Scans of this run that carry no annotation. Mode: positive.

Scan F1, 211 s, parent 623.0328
+++ [30-100%]: [393.9718 455.9889 475.9952 477.9910 540.0084 558.0190 623.0342]
++ [5-30%]: [125.9920 267.9425 269.9381 274.9328 287.9486 289.9446 290.9281 309.9529 311.9486 329.9597 331.9551 333.9514 349.9654 351.9611 353.9568 371.9702 373.9661 395.9679 413.9781 415.9746 541.0110]

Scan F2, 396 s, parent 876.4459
+++ [30-100%]: [230.1133 286.1396 876.4438]
++ [5-30%]: [120.0806 171.1126 201.1221 249.1243 331.1620 371.2297 399.2235 647.3391]
+ [0-5%]: [342.1686 459.2238 873.5139]

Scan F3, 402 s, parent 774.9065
+++ [30-100%]: [171.1122 207.0972]

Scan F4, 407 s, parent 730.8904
+++ [30-100%]: [730.8898]
++ [5-30%]: [72.0806 143.1175 171.1130 203.1022 221.1127 258.1463]
+ [0-5%]: [465.2342]

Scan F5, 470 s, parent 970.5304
+++ [30-100%]: [970.5341]
+ [0-5%]: [897.5162 925.5108 936.4849 953.5078]

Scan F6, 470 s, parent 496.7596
+++ [30-100%]: [336.8313 496.7592]
++ [5-30%]: [86.0970 142.1589 494.7747]

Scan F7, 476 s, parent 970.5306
+++ [30-100%]: [970.5312]
+ [0-5%]: [897.5144 925.5092 953.5059]

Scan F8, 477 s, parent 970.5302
+++ [30-100%]: [970.5312]
+ [0-5%]: [897.5146 925.5101 953.5056]

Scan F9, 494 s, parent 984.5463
+++ [30-100%]: [984.5475]
+ [0-5%]: [911.5301 939.5242 967.5211 982.5316]

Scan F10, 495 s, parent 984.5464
+++ [30-100%]: [984.5465]
+ [0-5%]: [911.5306 939.5256 967.5215 982.5306]

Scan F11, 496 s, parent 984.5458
+++ [30-100%]: [984.5474]
+ [0-5%]: [911.5319 939.5273 967.5227 982.5334]

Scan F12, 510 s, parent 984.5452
+++ [30-100%]: [984.5487]
+ [0-5%]: [911.5319 939.5271 950.5009 967.5227]

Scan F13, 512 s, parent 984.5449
+++ [30-100%]: [984.5489]
+ [0-5%]: [911.5322 939.5277 950.5002 967.5234]

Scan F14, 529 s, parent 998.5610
+++ [30-100%]: [996.5458 998.5614]
+ [0-5%]: [925.5458 953.5413 979.5220 981.5382]

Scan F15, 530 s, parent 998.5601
+++ [30-100%]: [998.5611]
++ [5-30%]: [996.5449]
+ [0-5%]: [925.5457 953.5388 981.5342]

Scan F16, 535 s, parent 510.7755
+++ [30-100%]: [510.7741]
++ [5-30%]: [86.0952 346.1734]

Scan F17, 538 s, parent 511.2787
+++ [30-100%]: [511.2777]
++ [5-30%]: [107.0487 139.0856 166.0490 183.0755]
+ [0-5%]: [70.0648]

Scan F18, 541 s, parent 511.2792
+++ [30-100%]: [511.2785]
++ [5-30%]: [70.0650 112.0870 165.0662 183.0766]

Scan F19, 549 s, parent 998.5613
+++ [30-100%]: [998.5621]
+ [0-5%]: [925.5462 953.5397 981.5372]

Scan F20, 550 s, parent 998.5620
+++ [30-100%]: [998.5626]
+ [0-5%]: [925.5464 953.5410 981.5383]

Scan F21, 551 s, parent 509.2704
+++ [30-100%]: [346.1759 499.7840]
++ [5-30%]: [112.0864]

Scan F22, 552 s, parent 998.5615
+++ [30-100%]: [998.5619]
+ [0-5%]: [925.5458 953.5408 981.5361]

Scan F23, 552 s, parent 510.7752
+++ [30-100%]: [510.7749]
++ [5-30%]: [112.0871 170.1911 346.1743 493.2676]

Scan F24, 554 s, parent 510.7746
+++ [30-100%]: [510.7749]
++ [5-30%]: [70.0656 145.0641 170.1903 346.1744 493.2712]

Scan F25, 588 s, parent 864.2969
+++ [30-100%]: [131.0489 208.9597 210.9579 459.2562 864.2968]
++ [5-30%]: [72.0807 184.9598 196.0881 214.1190 229.1186 246.1446 303.0015 305.0002 329.1466 360.1878 404.0490 406.0468 862.2991]
+ [0-5%]: [280.1285 442.2303 511.2802]

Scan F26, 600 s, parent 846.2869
+++ [30-100%]: [131.0491 208.9594 210.9574 459.2554 846.2833]
++ [5-30%]: [72.0806 184.9589 196.0880 214.1188 224.0828 229.0925 246.1452 303.0013 304.9991 329.1450 360.1854 457.1129 460.2592 827.2595 829.2587 844.2846]
+ [0-5%]: [105.0339 138.0548 186.9565 200.1399 297.1550 388.0360]

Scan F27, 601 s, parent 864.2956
+++ [30-100%]: [131.0490 208.9591 210.9575 459.2558 864.2947]
++ [5-30%]: [72.0804 184.0719 196.0872 212.0905 214.1187 224.0824 229.0931 246.1447 303.0020 304.9992 326.1347 329.1447 360.1874 404.0483 442.2325 845.2717 847.2677 862.2953]
+ [0-5%]: [186.9574 201.0981 280.1283 297.1537 311.1352]

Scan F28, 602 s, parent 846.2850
+++ [30-100%]: [131.0489 208.9593 210.9575 459.2551 844.2846 846.2840]
++ [5-30%]: [72.0803 138.0548 184.9599 196.0885 214.1180 229.0941 246.1452 303.0022 304.9996 329.1452 360.1870 457.1124 460.2579 827.2580 829.2591]
+ [0-5%]: [87.0555 105.0332 186.9569 311.1357 343.1611 388.0354]

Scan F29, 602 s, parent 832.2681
+++ [30-100%]: [131.0490 208.9595 210.9575 445.2402 832.2708]
++ [5-30%]: [72.0806 184.9596 196.0880 214.1187 232.1293 304.9989 329.1453 813.2396 830.2703]

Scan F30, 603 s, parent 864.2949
+++ [30-100%]: [131.0491 208.9596 210.9577 459.2561 864.2943]
++ [5-30%]: [72.0807 184.0715 196.0874 201.0986 214.1183 229.0940 246.1450 303.0011 304.9996 329.1464 360.1875 404.0490 442.2286 845.2708 847.2730 862.2973]
+ [0-5%]: [169.0977 186.9579 280.1286 297.1574 379.1986 731.2056]

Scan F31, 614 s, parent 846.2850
+++ [30-100%]: [131.0492 208.9598 210.9579 459.2560]
++ [5-30%]: [72.0809 196.0890 211.9615 212.0918 214.1192 224.0834 229.0935 246.1453 303.0021 305.0000 329.1470 343.1614 360.1884 457.1136 460.2590 827.2606 829.2593 844.2874 846.2856]
+ [0-5%]: [105.0337 184.9599 186.9581 386.0392 388.0374]

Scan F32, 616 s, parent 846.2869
+++ [30-100%]: [131.0490 208.9594 210.9575 459.2559]
++ [5-30%]: [72.0804 196.0879 214.1185 224.0834 229.1180 246.1448 303.0018 304.9996 329.1462 360.1879 457.1120 460.2585 827.2587 829.2586 844.2864 846.2859]
+ [0-5%]: [105.0333 138.0549 184.9597 186.9573 212.0910 343.1608 386.0388 442.2307]

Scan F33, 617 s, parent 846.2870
+++ [30-100%]: [131.0492 208.9595 210.9575 459.2563]
++ [5-30%]: [72.0807 196.0884 211.9613 214.1186 224.0840 229.0939 246.1450 303.0021 304.9992 329.1458 360.1886 457.1126 460.2594 827.2596 829.2595 844.2868 846.2855]
+ [0-5%]: [184.9596 186.9581 212.0910 343.1623 386.0391 388.0374 442.2315]

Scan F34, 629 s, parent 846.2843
+++ [30-100%]: [131.0491 208.9594 210.9575 459.2557]
++ [5-30%]: [72.0809 196.0880 214.1185 224.0827 229.0931 246.1444 303.0013 304.9994 329.1460 360.1877 457.1129 460.2581 827.2590 829.2582 844.2853 846.2840]
+ [0-5%]: [138.0552 184.9593 186.9579 297.1555 343.1613 386.0400 388.0371 442.2310]

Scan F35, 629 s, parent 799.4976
+++ [30-100%]: [283.2265]
++ [5-30%]: [254.2482 376.2593 424.2457 799.4970]
+ [0-5%]: [109.1008 121.1008 191.1813]

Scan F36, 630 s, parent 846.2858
+++ [30-100%]: [131.0491 208.9595 210.9576 459.2561 846.2854]
++ [5-30%]: [72.0806 184.9598 196.0881 211.9612 214.1184 224.0829 229.0933 246.1445 283.2265 303.0019 304.9991 329.1462 360.1878 457.1129 460.2590 827.2601 829.2585 844.2868]
+ [0-5%]: [186.9578 200.1396 212.0912 343.1620 386.0392]

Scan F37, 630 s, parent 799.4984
+++ [30-100%]: [283.2268]
++ [5-30%]: [254.2480 376.2601 424.2453 799.4959]
+ [0-5%]: [109.1012 135.1164 191.1795 209.1910]

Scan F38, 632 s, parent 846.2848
+++ [30-100%]: [131.0491 208.9594 210.9575 459.2555 846.2839]
++ [5-30%]: [72.0808 184.9600 186.9581 196.0881 214.1184 224.0827 229.0927 246.1452 283.2269 303.0018 304.9992 329.1457 360.1870 457.1119 460.2587 827.2586 829.2581 844.2856]
+ [0-5%]: [87.0552 105.0336 343.1617 386.0398 388.0384]

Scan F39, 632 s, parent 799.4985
+++ [30-100%]: [283.2264]
++ [5-30%]: [376.2598 424.2461 799.4966]
+ [0-5%]: [109.1013 191.1794]

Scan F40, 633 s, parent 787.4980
+++ [30-100%]: [271.2263]
++ [5-30%]: [376.2592 412.2450 787.4942]
+ [0-5%]: [95.0853 197.1894 215.2004]

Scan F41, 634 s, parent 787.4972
+++ [30-100%]: [271.2262]
++ [5-30%]: [376.2594 412.2450 787.4955]
+ [0-5%]: [197.1901]

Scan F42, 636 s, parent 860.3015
+++ [30-100%]: [131.0489 208.9591 210.9574 473.2708 858.3008 860.2990]
++ [5-30%]: [86.0964 184.9603 196.0874 200.1386 211.9603 224.0833 228.1340 246.1451 303.0009 304.9997 326.1354 343.1610 360.1876 471.1285 474.2723 841.2730 843.2731]
+ [0-5%]: [105.0332 138.0546 183.1125 386.0387 445.2411]

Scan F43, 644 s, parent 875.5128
+++ [30-100%]: [283.2270 424.2457]
++ [5-30%]: [280.2640]
+ [0-5%]: [155.0105 216.0636 875.5175]

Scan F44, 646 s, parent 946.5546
+++ [30-100%]: [280.2636]
++ [5-30%]: [452.2772 495.2853]
+ [0-5%]: [183.0769 229.1585 298.2743 477.2757 946.5546]

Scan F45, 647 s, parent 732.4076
+++ [30-100%]: [271.2274]
++ [5-30%]: [240.2327 272.2306 412.2462]
+ [0-5%]: [155.0107 197.1903 280.2635 351.1937 394.2353]

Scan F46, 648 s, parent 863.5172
+++ [30-100%]: [210.9577 271.2271 412.2460]
++ [5-30%]: [131.0496 240.2326 280.2636 394.2354 473.2716 860.3021 863.5157]
+ [0-5%]: [86.0963 155.0100 186.9574 216.0635 228.1354 343.1624 351.1931 843.2772]

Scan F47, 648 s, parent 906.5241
+++ [30-100%]: [271.2269 280.2636 412.2458]
++ [5-30%]: [394.2348 452.2774]
+ [0-5%]: [155.0112 906.5228]

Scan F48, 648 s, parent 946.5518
+++ [30-100%]: [280.2634]
++ [5-30%]: [452.2767 495.2850]
+ [0-5%]: [183.0755 229.1584 298.2743 477.2744]

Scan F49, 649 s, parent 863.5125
+++ [30-100%]: [271.2270 412.2454]
++ [5-30%]: [131.0492 210.9576 280.2634 394.2354 473.2716 860.3021]
+ [0-5%]: [155.0100 216.0636 240.2327 351.1935 863.5122]

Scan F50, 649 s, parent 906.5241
+++ [30-100%]: [271.2268 280.2634 412.2449]
++ [5-30%]: [240.2317 394.2352 452.2775]
+ [0-5%]: [155.0103 906.5245]

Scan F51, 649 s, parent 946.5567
+++ [30-100%]: [280.2634]
++ [5-30%]: [452.2774 495.2851]
+ [0-5%]: [183.0758 477.2754]

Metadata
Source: Pseudoalteromonas
MS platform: impact II
Study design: Bacteria isolated from Scleractinia corals were cultured on agar or in broth and extracted, either wet or lyophilized. Extracts were tested for activity against pathogenic Vibrio, relevant to Stony Coral Tissue Loss Disease. Media, solvent and LC-MS blanks are included.
Run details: extract: Lyophilized; strain: Of7-H1; medium: agar
Data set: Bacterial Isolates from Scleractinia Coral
